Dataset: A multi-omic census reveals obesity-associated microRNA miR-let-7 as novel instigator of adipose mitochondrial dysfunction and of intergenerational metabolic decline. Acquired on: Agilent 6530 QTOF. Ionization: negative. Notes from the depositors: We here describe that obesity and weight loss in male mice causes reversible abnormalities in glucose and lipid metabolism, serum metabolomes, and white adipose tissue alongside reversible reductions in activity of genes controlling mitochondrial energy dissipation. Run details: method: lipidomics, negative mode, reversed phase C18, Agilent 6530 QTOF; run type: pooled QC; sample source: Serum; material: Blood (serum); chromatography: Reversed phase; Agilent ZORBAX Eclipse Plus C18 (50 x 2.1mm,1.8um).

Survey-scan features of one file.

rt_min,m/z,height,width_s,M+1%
4.79,374.995,1.4e3,9,-
4.79,449.150,1.4e3,9,-
4.79,430.156,1.4e3,14,-
4.79,276.993,1.4e3,19,-
4.79,113.989,1.4e3,12,-
4.79,160.061,1.3e3,9,-
4.79,387.218,1.3e3,9,-
4.79,373.202,1.3e3,10,-
4.79,151.000,1.3e3,14,-
4.79,627.013,1.3e3,10,-
4.79,551.031,1.2e3,11,-
4.79,197.964,1.2e3,14,-
4.79,538.998,1.2e3,9,-
4.79,347.150,1.1e3,5,-
4.79,621.001,1.1e3,9,-
4.79,118.970,1.1e3,9,-
4.79,381.232,9.9e2,11,-
4.79,176.055,9.6e2,9,-
4.79,135.031,9.3e2,10,-
4.81,375.179,2.2e3,10,-
4.81,159.977,2.1e3,11,-
4.81,253.033,2.1e3,10,-
4.81,337.233,2.0e3,15,-
4.81,291.008,2.0e3,20,-
4.81,763.588,1.7e3,7,-
4.81,373.015,1.5e3,10,-
4.81,482.150,1.5e3,9,-
4.81,335.035,1.5e3,11,-
4.81,297.086,1.3e3,9,-
4.81,503.374,1.2e3,7,-
4.81,365.032,1.1e3,12,-
4.81,417.034,1.1e3,9,-
4.81,113.102,1.1e3,8,-
4.81,820.550,1.0e3,7,-
4.81,297.148,1.0e3,7,-
4.81,378.100,1.0e3,7,-
4.81,185.044,9.5e2,9,-
4.81,128.033,9.1e2,10,-
4.81,447.033,9.0e2,9,-
4.86,489.280,1.5e3,28,-
4.90,425.363,2.0e3,25,-
4.90,826.561,1.9e3,7,-
4.90,557.453,1.1e3,13,-
4.90,475.212,9.1e2,25,-
4.90,760.493,1.9e3,5,-
4.90,954.561,1.2e3,6,-
4.91,223.140,9.1e2,11,-
4.91,850.560,9.1e2,11,68
4.93,269.244,1.1e3,9,-
4.95,269.094,1.3e3,7,-
4.95,197.049,1.0e3,24,-
4.96,59.077,2.1e3,54,-
4.96,227.201,1.4e3,26,-
4.96,744.560,1.4e3,14,46
4.96,780.556,1.2e3,5,59
4.96,277.188,9.0e2,2,-
4.96,239.093,2.2e3,5,-
4.96,224.025,1.7e3,12,-
4.96,1004.578,1.5e3,10,-
4.96,59.098,1.1e3,42,-
4.96,737.513,1.1e3,4,-
4.96,948.582,1.1e3,6,-
4.97,994.577,1.1e3,7,-
4.98,970.575,2.0e3,17,-
4.98,871.572,1.2e3,5,-
4.99,1028.580,1.6e3,7,67
4.99,971.580,1.1e3,8,-
4.99,352.214,1.1e3,19,-
4.99,895.569,9.1e2,6,-
5.01,269.247,1.3e3,12,-
5.01,59.098,1.1e3,12,-
5.01,439.378,1.0e3,19,-
5.02,969.571,1.2e3,6,-
5.02,285.180,9.4e2,23,-
5.02,121.031,1.2e3,20,-
5.02,778.556,9.6e2,6,52
5.03,828.575,2.2e3,8,56
5.03,225.061,1.2e3,5,-
5.03,373.010,1.1e3,5,-
5.03,179.059,9.6e2,4,-
5.04,570.508,1.7e3,5,47
5.04,389.291,1.2e3,34,-
5.04,225.003,1.4e3,6,-
5.04,253.029,9.4e2,7,-
5.04,277.184,1.6e3,9,-
5.04,577.445,1.4e3,5,34
5.04,113.072,1.3e3,7,-
5.04,852.574,1.1e3,7,73
5.04,876.576,9.9e2,4,-
5.05,409.310,1.8e3,15,34
5.05,165.041,1.4e3,6,-
5.05,309.178,9.4e2,6,-
5.05,456.993,9.0e2,4,-
5.07,1062.582,1.2e3,4,63
5.07,285.177,9.3e2,4,-
5.09,181.071,1.5e3,17,-
5.09,736.493,1.3e3,5,-
5.10,974.566,1.9e3,6,55
5.10,283.029,1.2e3,9,-
5.10,568.493,9.9e2,7,-
